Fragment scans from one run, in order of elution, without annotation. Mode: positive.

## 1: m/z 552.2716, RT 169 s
m/z (Th): 552.2773 441.2009 440.1949 439.1942 438.2069 351.7351 342.1415 324.1229 296.1374 245.1348 244.1279 229.1539 227.1063 211.1385 195.0742 191.0828 183.1488 130.0485
relative abundance: 1.000 0.111 0.224 0.986 0.123 0.102 0.241 0.100 0.243 0.095 0.171 0.569 0.100 0.259 0.113 0.095 0.107 0.132

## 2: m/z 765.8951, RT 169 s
m/z (Th): 594.3141 531.3010 530.2982 484.2881 399.2013 377.2162 365.2147 360.0562 337.2186 274.1595 252.1373 240.1672 233.1314 230.1511 229.1549 183.1496 155.0801 127.0893
relative abundance: 0.105 0.111 0.148 0.048 0.061 0.060 0.106 0.059 0.124 0.058 0.048 0.059 0.120 0.133 1.000 0.120 0.202 0.063

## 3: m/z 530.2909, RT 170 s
m/z (Th): 376.2219 302.1482 284.1369 275.1628 274.1611 256.1440 245.1284 230.1595 229.1548 217.1346 183.1466 156.0838 155.0801 128.0893 127.0871 120.0804 98.0608 70.0616
relative abundance: 0.017 0.054 0.026 0.012 0.036 0.031 0.032 0.094 1.000 0.029 0.019 0.038 0.378 0.039 0.225 0.054 0.012 0.044

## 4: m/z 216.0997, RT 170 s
m/z (Th): 200.0760 199.0949 198.0907 196.0754 186.0548 184.0872 183.0673 182.0977 176.0757 175.0623 172.0770 170.0603 168.0744 162.0549 159.0658 154.0666 146.0643 119.0348
relative abundance: 0.116 0.142 1.000 0.099 0.186 0.119 0.247 0.230 0.108 0.140 0.247 0.215 0.160 0.102 0.105 0.160 0.128 0.096

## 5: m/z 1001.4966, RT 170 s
m/z (Th): 741.3893 595.3251 594.3237 505.2414 418.1807 408.1951 399.2242 365.2204 338.2242 337.2234 261.1263 252.1378 245.1319 233.1299 230.1154 196.8438 183.1558 155.0876
relative abundance: 0.120 0.251 0.468 0.151 0.129 0.156 0.139 0.490 0.271 1.000 0.437 0.168 0.181 0.112 0.427 0.129 0.378 0.212

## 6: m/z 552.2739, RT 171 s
m/z (Th): 552.2719 505.7631 395.1867 371.7360 337.1494 324.2318 257.0881 230.1543 229.1566 228.1091 212.1425 211.1411 187.1469 183.1521 169.0427 167.1584 147.0824 115.9602
relative abundance: 0.255 0.134 0.115 0.118 0.143 0.236 0.115 0.155 1.000 0.112 0.115 0.401 0.109 0.509 0.109 0.118 0.112 0.124

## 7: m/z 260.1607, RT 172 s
m/z (Th): 260.1620 242.1518 236.9312 199.0949 189.0703 188.0720 186.0869 176.0674 175.0614 172.0728 169.0510 163.0552 162.0526 159.0651 158.0588 156.0748 144.0448 132.9966
relative abundance: 1.000 0.086 0.058 0.051 0.086 0.171 0.069 0.054 0.452 0.066 0.074 0.079 0.138 0.315 0.061 0.050 0.051 0.055

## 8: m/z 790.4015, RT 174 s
m/z (Th): 562.2632 531.2969 530.2992 505.2427 408.1924 390.1721 384.2316 383.2289 380.1952 287.1821 286.1772 270.1424 261.1212 245.1323 233.1319 229.1543 155.0803 136.0744
relative abundance: 0.038 0.052 0.097 0.072 0.113 0.041 0.149 1.000 0.037 0.051 0.181 0.052 0.144 0.046 0.125 0.557 0.164 0.043

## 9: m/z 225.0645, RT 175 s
m/z (Th): 225.0657 208.0583 207.0555 205.0477 197.0747 195.0592 183.0623 181.0788 180.0613 179.0602 178.0349 177.0921 171.0541 153.0425 152.0478 124.0377 95.0483
relative abundance: 0.290 0.120 0.384 0.055 0.149 0.050 0.053 0.089 0.302 1.000 0.035 0.057 0.065 0.131 0.258 0.065 0.044

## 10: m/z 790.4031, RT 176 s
m/z (Th): 790.4145 530.2948 505.2401 408.1977 384.2359 383.2293 337.2240 286.1784 270.1431 261.1252 252.1297 245.1277 233.1249 230.1559 229.1540 155.0809 136.0763 120.0810
relative abundance: 0.209 0.149 0.052 0.080 0.197 1.000 0.054 0.187 0.058 0.213 0.051 0.065 0.136 0.068 0.640 0.191 0.070 0.135

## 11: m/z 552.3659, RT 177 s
m/z (Th): 439.2888 421.2899 343.2505 342.2399 324.2256 306.2194 296.2333 278.2234 230.1567 229.1548 212.1455 211.1436 184.1536 183.1485 165.1375 115.9603 86.0939 70.0631
relative abundance: 0.033 0.023 0.020 0.050 0.088 0.065 0.019 0.037 0.122 1.000 0.088 0.516 0.028 0.387 0.019 0.030 0.044 0.072

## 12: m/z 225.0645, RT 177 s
m/z (Th): 225.0646 207.0561 197.0676 186.0935 181.0730 180.0612 179.0598 171.0544 170.0603 152.0506 130.0363 128.0451
relative abundance: 0.311 0.269 0.135 0.043 0.091 0.272 1.000 0.142 0.043 0.105 0.035 0.039

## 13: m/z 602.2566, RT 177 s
m/z (Th): 437.2416 360.1900 346.1508 343.1333 340.1327 263.1375 252.1199 245.1298 229.1495 218.1366 217.1328 167.0777 152.0480 120.0803 116.0666 104.0514 86.0975 70.0613
relative abundance: 0.083 0.143 0.078 0.083 0.356 0.085 0.081 0.213 0.098 0.136 1.000 0.289 0.083 0.123 0.168 0.078 0.078 0.087

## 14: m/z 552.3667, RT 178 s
m/z (Th): 439.2965 422.2840 421.2805 342.2386 325.2262 324.2288 322.1718 307.2163 244.1264 239.1343 231.1668 230.1594 229.1548 212.1461 211.1432 183.1486 86.0936 70.0613
relative abundance: 0.043 0.030 0.023 0.042 0.036 0.130 0.023 0.022 0.051 0.025 0.024 0.195 1.000 0.106 0.510 0.360 0.072 0.103

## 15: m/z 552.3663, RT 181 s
m/z (Th): 439.2875 412.3747 390.4243 342.2358 325.2253 324.2285 306.2147 244.1278 230.1588 229.1550 212.1547 211.1436 184.1554 183.1492 167.1538 87.0880 86.0955 70.0639
relative abundance: 0.019 0.020 0.020 0.034 0.020 0.045 0.020 0.024 0.067 1.000 0.021 0.581 0.037 0.337 0.019 0.018 0.093 0.055

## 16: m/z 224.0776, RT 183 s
m/z (Th): 224.0770 208.0573 207.0572 197.0693 196.0842 195.0591 186.0584 181.0723 180.0626 179.0580 178.0311 176.9818 171.0657 168.0661 153.0386 152.0492 146.0714 129.0494
relative abundance: 0.094 0.056 0.248 0.048 0.033 0.025 0.029 0.112 0.139 1.000 0.054 0.022 0.022 0.029 0.054 0.077 0.026 0.020

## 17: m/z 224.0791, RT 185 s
m/z (Th): 224.0800 209.0653 208.0576 207.0563 206.0617 197.0718 196.0856 181.0710 180.0631 179.0594 177.0919 171.0480 170.0633 153.0484 152.0507 128.0447 120.0451 114.9259
relative abundance: 0.093 0.016 0.088 0.280 0.022 0.073 0.063 0.032 0.145 1.000 0.022 0.034 0.026 0.047 0.067 0.018 0.020 0.018

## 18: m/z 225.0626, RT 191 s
m/z (Th): 212.0617 208.0566 207.0551 195.1037 185.0512 184.0727 180.0619 179.1489 179.0592 178.0287 175.9996 170.0746 168.1570 156.9678 153.0435 152.0522 151.1296 120.0406
relative abundance: 0.043 0.122 0.398 0.038 0.046 0.050 0.162 0.070 1.000 0.278 0.044 0.037 0.067 0.046 0.046 0.046 0.037 0.079

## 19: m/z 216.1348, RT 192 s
m/z (Th): 216.1377 198.9689 174.9737 174.0853 173.0943 172.0725 161.0752 160.0698 159.0662 158.0558 157.7995 147.0592 145.0486 131.0703 130.0635 92.0583
relative abundance: 1.000 0.037 0.036 0.030 0.033 0.093 0.027 0.124 0.784 0.071 0.041 0.033 0.041 0.041 0.144 0.056

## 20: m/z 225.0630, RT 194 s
m/z (Th): 225.0604 208.0575 207.0583 197.0740 190.9771 184.9649 180.0625 179.0613 171.0500 158.0776 156.9761 153.0496 152.0513 149.0994 130.0436 128.0524 116.9716 102.0263
relative abundance: 0.185 0.077 0.408 0.055 0.068 0.046 0.139 1.000 0.071 0.070 0.048 0.103 0.225 0.064 0.066 0.061 0.043 0.066

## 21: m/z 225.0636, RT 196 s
m/z (Th): 210.0897 208.0556 207.0536 197.0672 193.9484 182.0755 180.0640 179.0606 176.9907 171.0531 154.0511 153.0444 152.0455 146.0564 125.0338 120.0385 118.9168 109.0117
relative abundance: 0.031 0.064 0.271 0.139 0.049 0.031 0.180 1.000 0.041 0.076 0.052 0.029 0.059 0.033 0.028 0.068 0.028 0.034

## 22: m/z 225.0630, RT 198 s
m/z (Th): 225.0638 212.0527 210.0857 208.0578 207.0563 198.0781 197.0703 181.0664 180.0626 179.0599 171.0596 170.0593 159.0593 158.0640 154.0475 153.0481 152.0461 128.0512
relative abundance: 0.110 0.046 0.032 0.094 0.223 0.029 0.108 0.029 0.181 1.000 0.050 0.065 0.033 0.033 0.024 0.040 0.199 0.035

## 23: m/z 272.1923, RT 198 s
m/z (Th): 270.1950 255.0635 242.1897 229.1665 228.1352 213.9224 201.0786 199.0950 186.0892 185.0811 184.0750 175.0624 173.0814 170.0970 168.0770 159.0699 147.0671 117.0542
relative abundance: 0.299 0.194 0.250 0.202 0.274 0.282 0.194 0.299 0.210 0.589 1.000 0.218 0.202 0.218 0.387 0.702 0.218 0.202

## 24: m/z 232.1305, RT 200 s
m/z (Th): 232.1338 200.1033 187.0875 186.0914 178.9460 176.0705 175.0643 173.0763 172.0745 162.0550 160.0676 159.0665 158.0577 145.0489 144.0403 130.0651 105.0288 90.0451
relative abundance: 0.718 0.069 0.088 0.503 0.041 0.055 0.111 0.053 0.225 0.322 0.048 1.000 0.098 0.095 0.099 0.076 0.037 0.043

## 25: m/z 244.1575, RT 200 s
m/z (Th): 242.1496 215.0891 212.1057 200.1033 198.0927 197.0816 196.0814 188.0722 186.0970 185.0869 184.0931 176.0756 175.0645 172.0734 171.0957 159.0647 158.0576 146.0560
relative abundance: 0.166 0.156 0.322 0.180 0.219 0.142 0.171 0.151 0.200 0.176 0.146 0.142 0.156 0.585 0.176 1.000 0.146 0.449

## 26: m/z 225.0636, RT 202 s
m/z (Th): 225.0623 208.0574 207.0555 197.0713 181.0683 180.0615 179.0602 178.0517 172.0653 171.0580 170.0574 154.0475 153.0446 152.0470 130.0432 128.0488 120.0433 102.0336
relative abundance: 0.110 0.041 0.290 0.071 0.020 0.164 1.000 0.011 0.012 0.055 0.044 0.013 0.069 0.155 0.011 0.013 0.010 0.025

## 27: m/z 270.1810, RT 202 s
m/z (Th): 270.1834 224.0578 221.0281 212.0244 203.1261 192.9903 185.0796 184.0775 183.0621 173.0773 172.0755 159.0683 156.0746 145.0562 132.0865 130.0650 120.0870
relative abundance: 0.708 0.213 0.116 0.116 0.299 0.128 0.268 0.329 0.122 0.183 0.256 1.000 0.171 0.177 0.159 0.116 0.165

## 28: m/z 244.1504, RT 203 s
m/z (Th): 242.1555 216.1010 213.1094 212.1061 210.0885 197.0851 186.0801 184.0758 175.0608 172.0774 162.0536 159.0648 158.0586 146.0580 144.0369 133.0479 132.0791 89.0378
relative abundance: 0.288 0.273 0.193 0.264 0.107 0.129 0.095 0.264 0.248 0.558 0.423 1.000 0.528 0.193 0.114 0.098 0.101 0.114

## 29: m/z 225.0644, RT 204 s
m/z (Th): 225.0665 208.0581 207.0559 198.0724 197.0701 181.0677 180.0623 179.0605 171.0554 170.0596 153.0457 152.0484 130.0410
relative abundance: 0.133 0.057 0.321 0.016 0.077 0.020 0.193 1.000 0.059 0.033 0.046 0.093 0.019

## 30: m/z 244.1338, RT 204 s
m/z (Th): 212.0994 201.0871 197.0807 186.0769 184.0729 183.0644 179.0567 175.0623 173.0823 172.0759 162.0587 160.0734 159.0695 158.0567 153.0395 146.0585 144.0445 130.0650
relative abundance: 0.187 0.167 0.217 0.345 1.000 0.271 0.276 0.463 0.172 0.852 0.355 0.384 0.926 0.902 0.202 0.251 0.276 0.177

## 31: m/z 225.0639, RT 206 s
m/z (Th): 225.0675 213.0653 208.0583 207.0553 197.0686 181.0751 180.0620 179.0603 172.0810 171.0507 170.0551 156.0428 154.0452 153.0448 152.0482 149.0991 130.0346 128.0449
relative abundance: 0.190 0.017 0.073 0.300 0.098 0.020 0.170 1.000 0.020 0.038 0.044 0.021 0.020 0.025 0.071 0.017 0.017 0.017

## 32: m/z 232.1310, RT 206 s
m/z (Th): 232.1340 213.0932 189.0788 188.0630 177.0666 176.0569 175.0616 172.0726 159.0028 158.0558 148.0600 147.0684 146.0599
relative abundance: 0.934 0.064 0.051 0.117 0.045 0.049 1.000 0.060 0.058 0.045 0.053 0.128 0.220

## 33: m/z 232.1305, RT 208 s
m/z (Th): 232.1322 230.1575 194.9080 189.0752 188.0658 187.0946 181.8713 178.9960 176.0633 175.9997 175.0614 172.0769 161.0429 159.0651 158.0639 147.0666 146.0595 101.0563
relative abundance: 1.000 0.087 0.036 0.039 0.071 0.041 0.027 0.049 0.169 0.027 0.795 0.070 0.036 0.094 0.029 0.235 0.076 0.041

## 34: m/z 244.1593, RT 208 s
m/z (Th): 242.1567 188.0724 185.0757 184.0768 183.0639 175.0706 174.0517 172.0738 171.0588 160.0721 159.0667 158.0578 154.0666 146.0538 132.0551 130.0780 92.0567 85.0949
relative abundance: 0.192 0.103 0.146 0.227 0.066 0.073 0.076 0.579 0.066 0.249 1.000 0.185 0.089 0.087 0.076 0.073 0.089 0.096

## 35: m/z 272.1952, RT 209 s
m/z (Th): 270.1869 201.0785 187.0859 186.0486 185.0856 184.0769 175.0604 172.0711 168.0827 160.0698 159.0674 148.0736 146.0561 143.0901 130.0652 112.9937 111.1179 102.9619
relative abundance: 1.000 0.096 0.074 0.077 0.164 0.345 0.148 0.148 0.129 0.088 0.910 0.110 0.074 0.088 0.110 0.077 0.079 0.093

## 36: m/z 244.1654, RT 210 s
m/z (Th): 242.1523 217.9498 202.0867 198.0977 191.1707 186.0756 185.0811 184.0749 175.0608 173.0802 172.0759 161.0752 160.0670 159.0661 147.0901 146.0611 130.0652 120.0452
relative abundance: 0.200 0.050 0.050 0.068 0.062 0.060 0.048 0.058 0.095 0.083 0.324 0.050 0.064 1.000 0.047 0.099 0.072 0.052

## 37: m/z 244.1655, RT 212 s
m/z (Th): 244.1684 242.1532 224.9594 188.0776 186.0776 185.0846 184.0741 174.0577 173.0807 172.0747 169.0924 168.0827 160.0679 159.0681 146.0581 145.0537 130.0652 99.0924
relative abundance: 1.000 0.102 0.020 0.029 0.025 0.067 0.115 0.034 0.063 0.100 0.029 0.055 0.124 0.402 0.034 0.041 0.026 0.025

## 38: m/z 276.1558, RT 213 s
m/z (Th): 276.1569 274.1805 258.1492 249.0824 237.1078 202.0878 188.0686 179.1082 175.2056 175.0623 162.0474 160.0737 159.0548 147.0674 146.0641 131.0630 130.0652 120.0522
relative abundance: 0.237 1.000 0.195 0.113 0.109 0.297 0.105 0.117 0.102 0.692 0.128 0.308 0.105 0.229 0.222 0.113 0.188 0.109

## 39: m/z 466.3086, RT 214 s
m/z (Th): 413.2823 412.2827 338.2528 337.2524 319.2433 241.1948 239.1736 227.1565 225.1623 213.1634 211.1406 210.1322 209.1330 201.1578 199.1462 173.1343 158.0776 119.0829
relative abundance: 0.395 0.753 0.243 1.000 0.366 0.159 0.172 0.137 0.168 0.329 0.133 0.157 0.487 0.203 0.358 0.170 0.299 0.141

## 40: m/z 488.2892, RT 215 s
m/z (Th): 488.2943 471.2668 470.2891 431.2909 415.2664 413.2764 292.1771 286.1183 264.1626 262.1566 261.1668 260.1632 244.1632 228.0005 225.1700 211.1533 167.1421 157.0959
relative abundance: 1.000 0.083 0.095 0.059 0.059 0.132 0.059 0.071 0.061 0.073 0.107 0.066 0.122 0.073 0.056 0.061 0.056 0.085

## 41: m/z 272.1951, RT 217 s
m/z (Th): 270.1842 212.1084 202.0379 199.0918 198.0909 186.0879 185.0773 184.0776 178.0352 175.0630 173.0836 172.0748 162.0542 160.0700 159.0669 158.0561 156.0829 144.0373
relative abundance: 1.000 0.094 0.056 0.072 0.147 0.154 0.229 0.499 0.075 0.247 0.084 0.514 0.098 0.107 0.376 0.052 0.059 0.084

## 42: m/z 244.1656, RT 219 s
m/z (Th): 244.1690 242.1565 198.0950 186.0830 185.0841 184.0738 175.0605 173.0854 172.0761 171.0626 169.0842 162.0533 161.9583 160.0753 159.0687 158.0585 130.0637 120.0454
relative abundance: 1.000 0.076 0.029 0.019 0.049 0.071 0.066 0.023 0.170 0.018 0.035 0.037 0.019 0.048 0.670 0.052 0.042 0.033

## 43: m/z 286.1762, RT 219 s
m/z (Th): 286.1797 270.1852 214.1182 198.0907 197.0883 196.0782 186.0856 185.0869 184.0711 183.0687 176.0643 175.0582 172.0797 171.1377 163.0553 160.0762 159.0683 158.0602
relative abundance: 1.000 0.302 0.086 0.535 0.096 0.153 0.153 0.096 0.206 0.108 0.120 0.139 0.173 0.078 0.092 0.231 0.655 0.204

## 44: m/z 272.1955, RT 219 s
m/z (Th): 270.1848 257.1750 230.1131 198.0896 188.0722 187.0860 186.0953 185.0831 184.0767 175.0630 173.0810 172.0749 168.0828 160.0738 159.0708 158.0560 155.9157 105.0289
relative abundance: 1.000 0.063 0.068 0.082 0.116 0.099 0.094 0.250 0.818 0.210 0.196 0.404 0.135 0.073 0.365 0.111 0.089 0.063

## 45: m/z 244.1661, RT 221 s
m/z (Th): 242.2692 242.1562 203.0813 199.0900 198.0981 188.0814 186.0769 185.0796 184.0763 175.0625 173.0802 172.0748 168.0830 160.0692 159.0675 158.0597 147.0672 130.0684
relative abundance: 0.032 0.102 0.029 0.035 0.033 0.030 0.069 0.047 0.089 0.065 0.124 0.473 0.054 0.187 1.000 0.029 0.040 0.028

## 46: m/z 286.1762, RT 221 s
m/z (Th): 286.1795 270.1860 212.1034 202.0923 201.0815 198.0891 188.0687 187.0683 184.0764 176.0716 175.0633 173.0765 172.0789 162.0581 160.0697 159.0658 158.0554 156.0750
relative abundance: 0.607 0.478 0.110 0.102 0.125 0.601 0.162 0.123 0.443 0.154 0.250 0.141 0.168 0.227 0.110 1.000 0.143 0.154

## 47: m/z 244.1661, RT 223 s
m/z (Th): 242.1557 200.1037 199.0952 186.0786 185.0838 184.0773 177.0487 175.0599 174.0856 173.0751 172.0760 168.0820 168.0251 160.0686 159.0671 158.0641 146.0563 131.0705
relative abundance: 0.234 0.053 0.039 0.033 0.104 0.146 0.028 0.025 0.050 0.121 0.227 0.053 0.027 0.074 1.000 0.071 0.054 0.028

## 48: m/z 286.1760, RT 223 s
m/z (Th): 271.9163 271.1915 270.1867 240.1417 200.0741 199.0982 198.0914 196.0757 186.0870 185.0806 184.0739 175.0630 172.0716 162.0558 160.0726 159.0688 158.0623 115.0630
relative abundance: 0.134 0.205 0.875 0.503 0.134 0.258 0.627 0.205 0.416 0.217 1.000 0.171 0.543 0.267 0.416 0.920 0.329 0.137

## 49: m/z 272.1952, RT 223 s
m/z (Th): 270.1855 256.1744 198.0937 187.0904 186.0954 185.0827 184.0752 183.0654 176.0760 175.0630 173.0778 172.0742 168.0812 162.0498 160.0739 159.0672 146.0563 130.0582
relative abundance: 1.000 0.049 0.069 0.046 0.091 0.298 0.642 0.089 0.053 0.081 0.203 0.592 0.052 0.086 0.156 0.829 0.074 0.075

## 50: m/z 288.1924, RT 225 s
m/z (Th): 288.1963 286.1835 271.1903 270.1847 268.1742 214.1221 199.0987 198.0924 186.0857 185.0805 184.0730 183.0712 175.0664 172.0744 162.0557 160.0699 159.0675 158.0574
relative abundance: 0.335 0.250 0.254 1.000 0.028 0.026 0.038 0.178 0.079 0.044 0.214 0.081 0.058 0.197 0.032 0.065 0.451 0.034

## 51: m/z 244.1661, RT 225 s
m/z (Th): 242.1520 199.0950 198.0890 188.0638 186.0882 185.0810 184.0745 176.0729 175.0637 173.0795 172.0755 169.0760 168.0829 160.0757 159.0679 158.0597 146.0562 130.0624
relative abundance: 0.198 0.032 0.030 0.024 0.064 0.031 0.178 0.035 0.159 0.058 0.269 0.024 0.059 0.103 1.000 0.048 0.043 0.037

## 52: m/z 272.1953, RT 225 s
m/z (Th): 270.1825 269.0405 212.1037 199.0969 198.0923 188.0698 186.0885 185.0789 184.0792 174.0855 172.0769 160.0710 159.0662 158.0588 156.0749 144.0373 137.0033 132.0794
relative abundance: 0.753 0.058 0.044 0.097 0.120 0.058 0.155 0.456 0.448 0.074 0.417 0.049 1.000 0.051 0.058 0.046 0.044 0.051

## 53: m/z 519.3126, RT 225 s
m/z (Th): 439.9247 308.1778 302.7968 290.0021 289.1885 273.1999 262.1704 261.1670 260.1639 259.1490 258.1505 199.0231 198.0890 184.1681 175.0624 174.0518 162.0580 159.0638
relative abundance: 0.018 0.013 0.013 0.023 0.016 0.011 0.039 0.252 1.000 0.021 0.129 0.013 0.023 0.011 0.013 0.022 0.012 0.011

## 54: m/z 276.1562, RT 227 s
m/z (Th): 274.1845 273.2046 215.1362 202.0854 201.1148 199.0751 194.0726 191.0686 188.0699 176.0661 175.0629 171.0794 162.0524 160.9056 159.0612 158.0561 156.0829 146.0604
relative abundance: 1.000 0.097 0.064 0.097 0.083 0.062 0.068 0.072 0.195 0.203 0.881 0.062 0.083 0.060 0.123 0.074 0.078 0.072

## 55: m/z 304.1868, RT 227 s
m/z (Th): 287.1844 286.1799 284.1964 256.1744 238.2578 213.1122 202.0874 200.0676 198.0891 186.0629 185.0775 184.0744 178.0522 176.0675 175.0648 174.0571 159.0631 123.1167
relative abundance: 0.366 1.000 0.113 0.107 0.101 0.122 0.113 0.094 0.180 0.094 0.189 0.107 0.113 0.195 0.530 0.140 0.125 0.101

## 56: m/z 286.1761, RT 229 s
m/z (Th): 270.1855 240.1503 212.1128 202.0743 199.0987 198.0901 188.0798 186.0624 185.0834 184.0755 183.0685 175.0630 172.0766 162.0545 159.0673 158.0621 145.0490 130.0655
relative abundance: 0.501 0.114 0.080 0.110 0.115 0.787 0.080 0.222 0.258 0.535 0.240 0.355 0.233 0.394 1.000 0.153 0.105 0.115

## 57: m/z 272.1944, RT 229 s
m/z (Th): 270.1882 209.0838 199.0876 198.0915 188.0712 186.0900 185.0812 184.0754 178.0555 175.0660 174.0561 173.0817 172.0771 168.0809 161.0768 160.0665 159.0677 158.0584
relative abundance: 0.633 0.052 0.053 0.114 0.109 0.121 0.205 0.690 0.070 0.126 0.055 0.100 0.269 0.114 0.047 0.111 1.000 0.072

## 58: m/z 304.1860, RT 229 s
m/z (Th): 304.1824 302.1783 287.1870 286.1796 216.0971 200.0678 198.0713 197.0857 186.0502 184.0791 176.0551 175.0628 174.0500 162.0542 160.0690 159.0675 147.0634 141.9641
relative abundance: 0.395 0.156 0.152 1.000 0.145 0.129 0.125 0.148 0.188 0.219 0.137 0.234 0.477 0.203 0.133 0.156 0.129 0.137

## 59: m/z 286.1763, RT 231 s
m/z (Th): 286.1801 240.1397 228.1356 226.1209 198.0918 189.0706 188.0707 186.0766 185.0835 184.0776 183.0654 175.0624 174.0496 172.0748 162.0544 159.0683 158.0597 147.0642
relative abundance: 1.000 0.168 0.150 0.093 0.638 0.091 0.089 0.169 0.175 0.310 0.208 0.481 0.116 0.234 0.285 0.895 0.242 0.096

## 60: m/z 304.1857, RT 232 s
m/z (Th): 304.1853 287.1888 286.1806 230.1232 212.0994 201.0743 198.0872 197.0858 187.0602 186.0532 184.0713 176.0593 171.0842 162.0560 160.0741 159.0690 158.0563 146.0586
relative abundance: 0.090 0.255 1.000 0.067 0.061 0.065 0.203 0.063 0.061 0.102 0.096 0.069 0.063 0.073 0.096 0.090 0.100 0.109

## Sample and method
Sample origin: Pseudomonas aeruginosa
Acquired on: microTOF LC
Study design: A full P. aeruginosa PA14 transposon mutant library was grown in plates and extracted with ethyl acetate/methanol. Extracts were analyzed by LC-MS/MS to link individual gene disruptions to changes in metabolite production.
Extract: ethyl acetate/methanol
Strain: PA14
Genotype: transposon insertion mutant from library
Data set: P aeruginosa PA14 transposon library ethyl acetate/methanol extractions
